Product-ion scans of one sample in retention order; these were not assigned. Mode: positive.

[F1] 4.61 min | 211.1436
Mass,RelativeIntensity
211.1420,100
183.1469,18
154.0745,15
194.1177,14
86.0982,13
90.9024,9
159.0411,9
129.9333,8
83.0844,7
87.0932,7
95.0895,7
154.9400,6
98.0539,5
130.9996,5

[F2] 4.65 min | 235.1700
Mass,RelativeIntensity
235.1730,100
167.0013,10
179.1078,9
110.0704,8
185.0169,8
152.9468,5
133.9869,4

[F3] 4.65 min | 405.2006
Mass,RelativeIntensity
405.2024,100
383.2047,17
325.1407,12
325.2457,11
285.2407,10
154.9416,9
124.1202,9
188.9142,9
211.2063,8
117.0587,8
187.0889,8
91.0583,8
123.0731,8
269.0680,8

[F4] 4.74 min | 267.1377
Mass,RelativeIntensity
136.9317,100
118.9197,50
154.9421,30
172.9540,26
192.9558,24
210.9744,14
228.9801,13
265.1474,10
245.1112,9
194.9996,8
246.9890,6
247.1934,6
181.9678,6
241.0812,6

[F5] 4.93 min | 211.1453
Mass,RelativeIntensity
211.1466,100
86.0963,25
98.0596,14
183.1531,10
114.0726,8
125.0044,7
154.0160,6
183.1277,6
114.0914,6
84.9577,6
137.0712,6
152.0573,5
195.0636,5
185.1631,5

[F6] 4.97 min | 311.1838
Mass,RelativeIntensity
311.1846,100
211.1436,15
248.9062,15
138.0635,14
111.0234,11
151.0047,10
109.1015,10
273.9782,10
85.0279,9
228.9357,9
102.0637,9
251.2060,9
118.9222,8
197.0817,8

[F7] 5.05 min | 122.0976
Mass,RelativeIntensity
105.0703,100
122.0981,60
106.0723,26
117.9598,12
103.0546,10

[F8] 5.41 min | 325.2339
Mass,RelativeIntensity
325.2372,100
323.1433,17
197.1326,14
152.9773,12
199.1316,12
95.0147,11
158.0680,11
224.8985,11
235.0161,10
221.1201,9
303.0722,9
280.2716,8
303.1868,8
207.0506,8

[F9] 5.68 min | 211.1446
Mass,RelativeIntensity
211.1414,100
112.1213,13
195.1329,11
153.0678,10
171.9485,9
84.9615,9
170.9678,8
141.1291,8
171.0937,8
171.1136,8
183.1527,8
207.0517,8
135.0957,7
163.9600,7

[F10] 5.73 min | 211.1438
Mass,RelativeIntensity
211.1420,100
154.0724,23
86.0989,17
200.0632,11
183.1509,11
208.1537,11
176.9916,8
205.0056,8
135.0398,7
84.9584,7
193.1572,7
86.9559,6
133.9648,6
171.0357,5

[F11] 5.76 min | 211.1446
Mass,RelativeIntensity
211.1460,100
154.0760,13
138.1301,10
147.9440,7
86.0975,6
127.0892,6
131.0042,6
205.0036,6
98.9748,6
166.1518,6
100.0758,5
152.9384,5
168.1340,5

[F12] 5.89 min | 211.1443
Mass,RelativeIntensity
211.1416,100
139.1313,20
98.0603,19
138.1283,18
162.9945,14
205.0448,11
123.1061,11
198.1065,10
126.0801,10
155.0808,10
125.1152,10
170.0666,5

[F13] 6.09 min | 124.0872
Mass,RelativeIntensity
124.0851,100
117.9141,7
115.9585,5
100.0287,4

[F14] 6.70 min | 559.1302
Mass,RelativeIntensity
559.1283,100
511.7901,6
225.0590,6
281.0545,6
357.0627,6
517.3492,6
373.1109,6
223.0644,5
299.0541,5
226.0554,5
356.0682,4
128.9505,4
207.0333,4
240.9623,4

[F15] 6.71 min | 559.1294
Mass,RelativeIntensity
559.1284,100
301.2141,12
228.0343,10
317.2530,9
227.0408,8
301.0606,8
416.0916,8
100.0137,7
372.1036,7
373.1129,7
359.0418,7
268.9827,6
314.2112,6
357.0554,6

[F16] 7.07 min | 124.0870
Mass,RelativeIntensity
124.0868,100
116.9698,4

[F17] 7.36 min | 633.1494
Mass,RelativeIntensity
633.1523,100
356.0762,6
225.0483,5
372.1007,4
373.0972,4
223.0593,3
357.0670,3
269.0236,3
299.0744,3
371.0988,3
300.0774,3
209.0340,2
375.0921,2
268.9788,2

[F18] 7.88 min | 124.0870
Mass,RelativeIntensity
124.0868,100
83.0592,6

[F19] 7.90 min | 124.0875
Mass,RelativeIntensity
124.0874,100
84.0507,3
115.9529,2
83.0583,2

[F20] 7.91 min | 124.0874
Mass,RelativeIntensity
124.0873,100
83.0632,2

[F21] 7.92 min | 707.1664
Mass,RelativeIntensity
707.1701,100
224.0657,8
223.0703,7
430.0841,7
371.0927,6
299.0662,5
431.0868,5
565.5056,5
225.0419,5
357.0657,5
280.9718,5
355.0961,5
283.0597,4
192.0196,4

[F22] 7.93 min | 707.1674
Mass,RelativeIntensity
707.1699,100
563.5060,13
299.0703,6
372.1073,5
373.0892,5
297.0804,4
431.0879,4
224.0607,4
374.1046,4
446.1122,4
300.0637,3
355.0683,3
375.0818,3
281.0467,3

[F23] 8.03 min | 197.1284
Mass,RelativeIntensity
197.1266,100
113.0683,11
96.0577,11
172.9796,9
124.1035,9
114.0914,5

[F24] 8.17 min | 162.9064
Mass,RelativeIntensity
162.9072,100
83.0600,44
144.0684,40
124.0846,30
115.9624,26
136.0552,26
122.0959,24
94.9443,23
136.0914,23
128.9609,22
140.0797,21
119.9663,20
119.0865,17
151.9553,16

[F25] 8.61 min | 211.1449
Mass,RelativeIntensity
211.1463,100
183.1494,15
170.1713,12
126.0933,10
123.0669,9
126.0688,8
115.9570,7
98.0622,6
86.0944,5
165.1213,5
177.1267,4

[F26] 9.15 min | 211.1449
Mass,RelativeIntensity
211.1464,100
86.0964,22
177.1703,13
164.1068,11
137.0995,11
170.1978,11
181.0969,11
127.0854,10
137.0686,10
125.0913,9
139.1340,9
122.0831,9
139.0375,8

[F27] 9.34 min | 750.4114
Mass,RelativeIntensity
709.3860,100
711.3857,47
710.3895,42
712.3842,15
693.3550,9
219.0943,6
695.3450,6
713.3923,5
147.1167,5
331.1474,4
694.3489,4
750.4099,3
299.0275,2
387.2120,2

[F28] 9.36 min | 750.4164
Mass,RelativeIntensity
709.3895,100
710.3953,42
711.3921,40
712.3898,15
693.3583,14
219.0971,9
695.3607,8
694.3608,8
471.1621,5
331.1516,5
175.1154,5
147.1188,3
299.0255,3
696.3630,3

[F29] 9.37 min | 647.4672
Mass,RelativeIntensity
647.4672,100
291.1190,14
347.1820,14
147.1201,13
235.0563,9
441.2949,4
348.1883,3
148.1220,2
591.4131,2
189.1628,2
292.1225,2
385.2364,1
442.3066,1
159.0206,1

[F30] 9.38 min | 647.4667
Mass,RelativeIntensity
647.4670,100
147.1192,11
291.1185,10
347.1827,9
235.0570,5
441.2964,5
348.1821,3
442.3010,2
189.1703,1
292.1210,1
236.0615,1
591.4056,1
235.1449,1
329.1765,1

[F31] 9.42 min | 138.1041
Mass,RelativeIntensity
138.1037,100
135.0627,24
98.0621,11
98.0997,9
110.0810,8
79.0247,6

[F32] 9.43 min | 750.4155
Mass,RelativeIntensity
709.3900,100
711.3901,50
710.3940,41
712.3922,23
693.3511,11
713.3912,6
331.1510,6
219.0969,5
695.3571,5
694.3574,3
147.1185,3
653.3212,3
505.2026,3
317.0439,3

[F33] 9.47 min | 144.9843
Mass,RelativeIntensity
121.9669,100
131.9626,37
144.9840,29
123.9661,14
103.9581,4
133.9606,3
122.9686,3
102.0686,3

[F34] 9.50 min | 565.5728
Mass,RelativeIntensity
282.2827,100
310.3172,87
565.5734,60
327.3405,50
299.3087,37
283.2895,19
311.3173,17
281.2984,11
328.3394,10
309.3343,10
300.3162,7
563.3120,4
284.2878,3
562.4730,3

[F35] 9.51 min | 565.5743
Mass,RelativeIntensity
282.2846,100
565.5742,79
310.3140,79
299.3095,44
327.3420,43
281.2992,32
283.2867,20
309.3273,17
311.3159,17
328.3461,10
300.3118,6
327.3044,4
563.3094,3
524.4208,2

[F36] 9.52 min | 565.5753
Mass,RelativeIntensity
282.2843,100
310.3146,81
565.5735,80
327.3408,51
299.3098,45
281.2999,31
309.3303,29
311.3183,24
283.2878,20
300.3133,14
328.3440,8

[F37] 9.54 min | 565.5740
Mass,RelativeIntensity
565.5751,100
282.2825,95
310.3163,90
299.3104,65
327.3419,61
309.3311,40
281.2985,30
311.3208,26
283.2860,19
328.3435,9
300.3118,9
284.2894,4
301.3181,3
329.3472,2

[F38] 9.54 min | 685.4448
Mass,RelativeIntensity
685.4438,100
682.6523,2
439.1835,1
497.2736,1
164.0929,1
340.1953,1
441.2001,1
475.3482,1
625.5303,1
307.1755,1
315.0488,1
441.1794,1
608.4010,1
609.4031,1

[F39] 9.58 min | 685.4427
Mass,RelativeIntensity
685.4419,100
682.6298,2
665.4751,2
294.3031,2
354.1210,2
565.5794,2
683.5709,2
191.0016,2
379.2118,2
657.9675,2
479.9980,2
656.4283,2
95.0471,2
242.1445,2

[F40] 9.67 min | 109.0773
Mass,RelativeIntensity
109.0770,100
88.0054,19
97.0122,8
79.0015,8
87.9854,5
106.0172,4

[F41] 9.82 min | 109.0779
Mass,RelativeIntensity
109.0774,100
88.0028,10
78.9970,8
98.9542,7

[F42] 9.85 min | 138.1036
Mass,RelativeIntensity
138.1048,100
93.0474,8
111.0961,7

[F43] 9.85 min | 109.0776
Mass,RelativeIntensity
109.0771,100
97.0124,10
78.9990,7

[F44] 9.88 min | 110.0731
Mass,RelativeIntensity
110.0724,100
97.0106,4

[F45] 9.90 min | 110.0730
Mass,RelativeIntensity
110.0720,100
88.0068,33
106.0123,10
97.0162,9
78.9975,8
83.0600,7

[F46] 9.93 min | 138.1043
Mass,RelativeIntensity
138.1047,100
95.1022,8
97.0731,8
78.0353,7
94.0675,5
98.0805,5
113.0844,5

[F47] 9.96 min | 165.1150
Mass,RelativeIntensity
165.1159,100
124.0878,19
147.0946,12
125.0855,10
123.0958,9
149.0978,8
83.0610,7
122.0785,4
126.0772,4
120.0848,4
106.0666,3
123.0761,3
107.0608,3
148.0932,3

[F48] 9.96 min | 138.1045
Mass,RelativeIntensity
138.1051,100
97.0738,13
94.0668,12
95.0579,8
121.0809,8
80.9503,6
113.0722,5

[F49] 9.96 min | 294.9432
Mass,RelativeIntensity
90.9778,100
158.9655,52
237.1165,20
111.1159,17
226.9531,14
254.2883,12
182.0850,9
151.1521,9
200.1612,9
223.1788,8
227.0837,8
233.1530,8
253.1121,8
163.0987,7

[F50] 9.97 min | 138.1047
Mass,RelativeIntensity
138.1055,100
97.0756,9
96.0583,5
110.0987,5
122.0728,5
119.0627,4
80.9484,4
94.0673,3

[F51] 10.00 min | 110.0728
Mass,RelativeIntensity
110.0735,100
100.0131,8
92.0646,7
89.0043,6
88.0065,4
83.0616,4

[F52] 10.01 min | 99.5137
Mass,RelativeIntensity
97.0111,100
88.0044,65
89.0031,28
98.0105,25
87.0060,14
83.9962,13
92.9497,11
78.9994,10
95.0081,8
79.9995,7
92.0064,6
78.0002,6

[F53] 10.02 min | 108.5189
Mass,RelativeIntensity
87.0056,100
96.0104,38
78.0001,22
86.0071,17
97.0115,16
82.9969,14
106.0151,11
88.0049,9
79.9982,6
78.9987,4
99.9502,3

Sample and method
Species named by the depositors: Homo sapiens
Acquired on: maXis
Setting: anaerobic
Method: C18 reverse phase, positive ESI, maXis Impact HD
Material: culture supernatant
Strain: Fusobacterium periodonticum 1 A 54/D10
Extract: SPE, 100% methanol elution
Medium: reinforced clostridial medium
Dataset: HMP cultures full set
Accession: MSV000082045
